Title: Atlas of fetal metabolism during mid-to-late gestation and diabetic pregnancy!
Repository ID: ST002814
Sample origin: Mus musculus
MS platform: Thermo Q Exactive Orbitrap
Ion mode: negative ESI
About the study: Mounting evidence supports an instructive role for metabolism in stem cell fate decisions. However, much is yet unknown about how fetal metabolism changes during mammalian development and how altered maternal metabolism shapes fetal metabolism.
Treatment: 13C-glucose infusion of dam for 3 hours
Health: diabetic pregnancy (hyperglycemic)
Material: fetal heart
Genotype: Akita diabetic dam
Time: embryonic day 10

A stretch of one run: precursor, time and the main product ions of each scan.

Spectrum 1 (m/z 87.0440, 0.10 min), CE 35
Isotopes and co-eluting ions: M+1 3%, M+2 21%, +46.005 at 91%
# MZ	INTENSITY (%)
78.073	6
83.012	7
87.044	100

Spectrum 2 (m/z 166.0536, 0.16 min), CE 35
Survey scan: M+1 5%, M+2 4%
# MZ	INTENSITY (%)
79.956	34
80.964	2
166.054	100

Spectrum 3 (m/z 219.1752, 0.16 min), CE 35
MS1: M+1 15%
# MZ	INTENSITY (%)
219.080	1
219.115	1
219.139	1
219.175	100
219.221	1
219.260	1

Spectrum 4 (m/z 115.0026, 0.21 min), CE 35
# MZ	INTENSITY (%)
59.013	3
65.922	3
68.995	9
71.013	100
71.049	7
115.003	10

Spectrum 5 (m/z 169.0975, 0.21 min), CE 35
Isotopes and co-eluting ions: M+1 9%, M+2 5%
# MZ	INTENSITY (%)
66.034	2
71.012	8
77.005	2
81.952	3
104.072	2
106.116	3
125.096	6
169.097	100

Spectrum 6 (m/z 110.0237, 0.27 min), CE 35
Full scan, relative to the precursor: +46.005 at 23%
# MZ	INTENSITY (%)
53.156	78
76.688	93
88.718	88
91.246	100
92.431	74
95.558	77
97.585	74
98.534	92
104.476	76

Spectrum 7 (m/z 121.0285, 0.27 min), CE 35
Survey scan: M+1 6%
# MZ	INTENSITY (%)
60.906	5
79.956	16
81.074	5
93.034	12
121.028	100

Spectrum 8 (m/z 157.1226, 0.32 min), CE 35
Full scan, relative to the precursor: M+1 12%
# MZ	INTENSITY (%)
77.942	2
90.970	20
113.060	9
146.808	2
157.123	100

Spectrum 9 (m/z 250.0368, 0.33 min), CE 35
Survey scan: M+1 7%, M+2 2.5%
# MZ	INTENSITY (%)
79.956	3
166.054	100

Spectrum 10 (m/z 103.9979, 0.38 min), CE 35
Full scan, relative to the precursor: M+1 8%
# MZ	INTENSITY (%)
54.759	3
60.008	100
68.085	3
98.057	3

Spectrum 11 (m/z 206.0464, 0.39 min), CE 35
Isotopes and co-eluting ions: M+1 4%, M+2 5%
# MZ	INTENSITY (%)
79.956	7
166.054	100

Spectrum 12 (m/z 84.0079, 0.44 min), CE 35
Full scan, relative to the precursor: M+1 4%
# MZ	INTENSITY (%)
55.078	97
56.020	76
57.026	94
57.066	80
60.901	90
68.045	100
75.060	95
77.001	90

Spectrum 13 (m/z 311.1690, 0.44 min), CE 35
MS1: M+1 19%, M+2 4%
# MZ	INTENSITY (%)
60.065	2
97.091	2
103.001	2
183.011	5
188.939	4
237.125	3
311.169	100

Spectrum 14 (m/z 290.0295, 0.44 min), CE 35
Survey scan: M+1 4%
# MZ	INTENSITY (%)
89.107	9
166.054	100
221.824	9
283.306	12

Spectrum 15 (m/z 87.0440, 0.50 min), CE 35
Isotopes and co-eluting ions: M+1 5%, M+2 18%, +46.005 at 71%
# MZ	INTENSITY (%)
63.411	7
65.828	7
87.044	100

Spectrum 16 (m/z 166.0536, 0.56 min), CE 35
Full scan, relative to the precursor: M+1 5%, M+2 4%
# MZ	INTENSITY (%)
79.956	33
80.964	3
166.054	100

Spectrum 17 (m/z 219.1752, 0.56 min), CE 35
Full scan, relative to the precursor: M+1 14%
# MZ	INTENSITY (%)
219.079	1
219.116	1
219.140	1
219.175	100
219.209	1
219.220	1
219.259	1

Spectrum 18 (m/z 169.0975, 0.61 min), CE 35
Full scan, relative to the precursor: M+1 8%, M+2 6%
# MZ	INTENSITY (%)
50.035	2
63.075	2
71.013	5
81.952	3
125.096	6
169.097	100

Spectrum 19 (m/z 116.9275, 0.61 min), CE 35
# MZ	INTENSITY (%)
59.012	7
60.992	100
71.049	6
72.969	52
73.028	74
74.993	14
81.030	6
99.008	11
99.925	13
116.927	67

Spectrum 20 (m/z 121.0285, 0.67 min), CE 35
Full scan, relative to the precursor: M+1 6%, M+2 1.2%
# MZ	INTENSITY (%)
79.076	4
79.956	13
88.880	6
93.033	11
121.028	100

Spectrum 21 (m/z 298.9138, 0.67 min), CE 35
# MZ	INTENSITY (%)
166.053	5
189.230	4
214.914	17
232.924	9
280.903	100
298.914	15

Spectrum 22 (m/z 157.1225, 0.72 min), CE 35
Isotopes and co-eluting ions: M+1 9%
# MZ	INTENSITY (%)
56.945	2
90.970	23
90.996	3
106.045	3
107.871	3
113.060	9
113.097	2
130.066	2
157.122	100

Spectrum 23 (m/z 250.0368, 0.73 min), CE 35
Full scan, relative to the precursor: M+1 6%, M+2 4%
# MZ	INTENSITY (%)
79.956	2
166.054	100

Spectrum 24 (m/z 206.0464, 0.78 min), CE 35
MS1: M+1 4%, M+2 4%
# MZ	INTENSITY (%)
79.956	6
166.054	100

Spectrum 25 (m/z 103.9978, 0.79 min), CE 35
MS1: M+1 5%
# MZ	INTENSITY (%)
50.199	3
60.008	100
63.356	4
63.440	3
64.092	4

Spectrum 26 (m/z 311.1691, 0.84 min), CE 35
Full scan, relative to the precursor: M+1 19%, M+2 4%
# MZ	INTENSITY (%)
183.012	9
188.939	3
204.911	3
237.124	4
240.183	2
311.169	100

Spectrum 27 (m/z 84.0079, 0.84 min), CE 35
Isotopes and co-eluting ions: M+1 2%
# MZ	INTENSITY (%)
56.873	85
59.035	99
63.083	100
79.023	94

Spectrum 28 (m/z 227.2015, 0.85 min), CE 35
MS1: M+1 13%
# MZ	INTENSITY (%)
64.921	4
73.028	6
137.094	7
200.807	4
227.201	100

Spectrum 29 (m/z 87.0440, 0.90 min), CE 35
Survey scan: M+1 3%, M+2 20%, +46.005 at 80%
# MZ	INTENSITY (%)
59.331	5
67.412	5
69.085	5
75.376	5
87.044	100

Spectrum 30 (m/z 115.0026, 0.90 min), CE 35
# MZ	INTENSITY (%)
59.013	4
59.056	3
68.994	10
71.013	100
71.049	8
97.118	3
115.003	7

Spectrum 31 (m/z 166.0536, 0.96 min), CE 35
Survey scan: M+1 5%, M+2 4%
# MZ	INTENSITY (%)
79.956	34
80.964	3
166.054	100

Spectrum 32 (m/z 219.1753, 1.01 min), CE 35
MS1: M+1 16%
# MZ	INTENSITY (%)
219.086	1
219.141	1
219.175	100
219.219	1
219.252	1

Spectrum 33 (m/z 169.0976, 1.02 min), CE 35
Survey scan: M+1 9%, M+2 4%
# MZ	INTENSITY (%)
71.013	4
81.952	3
82.029	2
125.096	7
140.071	3
148.133	2
169.098	100

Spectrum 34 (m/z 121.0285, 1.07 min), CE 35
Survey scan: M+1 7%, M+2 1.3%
# MZ	INTENSITY (%)
79.956	13
80.973	4
87.945	5
93.033	7
121.028	100

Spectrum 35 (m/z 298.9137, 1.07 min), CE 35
# MZ	INTENSITY (%)
90.893	4
140.816	5
140.875	4
154.098	4
158.092	4
214.913	21
232.925	9
259.107	6
280.903	100
292.314	5
298.914	15

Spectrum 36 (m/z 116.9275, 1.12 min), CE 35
# MZ	INTENSITY (%)
52.978	5
60.992	100
69.978	5
71.001	5
72.969	37
73.028	61
74.993	9
99.925	9
116.927	59

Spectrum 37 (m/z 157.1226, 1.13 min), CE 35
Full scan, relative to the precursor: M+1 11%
# MZ	INTENSITY (%)
50.987	2
54.002	2
83.049	2
90.970	21
113.060	8
136.135	2
157.123	100

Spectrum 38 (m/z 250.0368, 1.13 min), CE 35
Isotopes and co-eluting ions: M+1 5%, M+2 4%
# MZ	INTENSITY (%)
79.956	3
166.054	100

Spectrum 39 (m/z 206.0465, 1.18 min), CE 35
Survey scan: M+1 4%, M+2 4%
# MZ	INTENSITY (%)
79.956	8
166.054	100

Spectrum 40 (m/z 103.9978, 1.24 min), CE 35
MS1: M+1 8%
# MZ	INTENSITY (%)
56.975	3
59.937	3
60.008	100
69.030	3
72.007	3
92.906	3
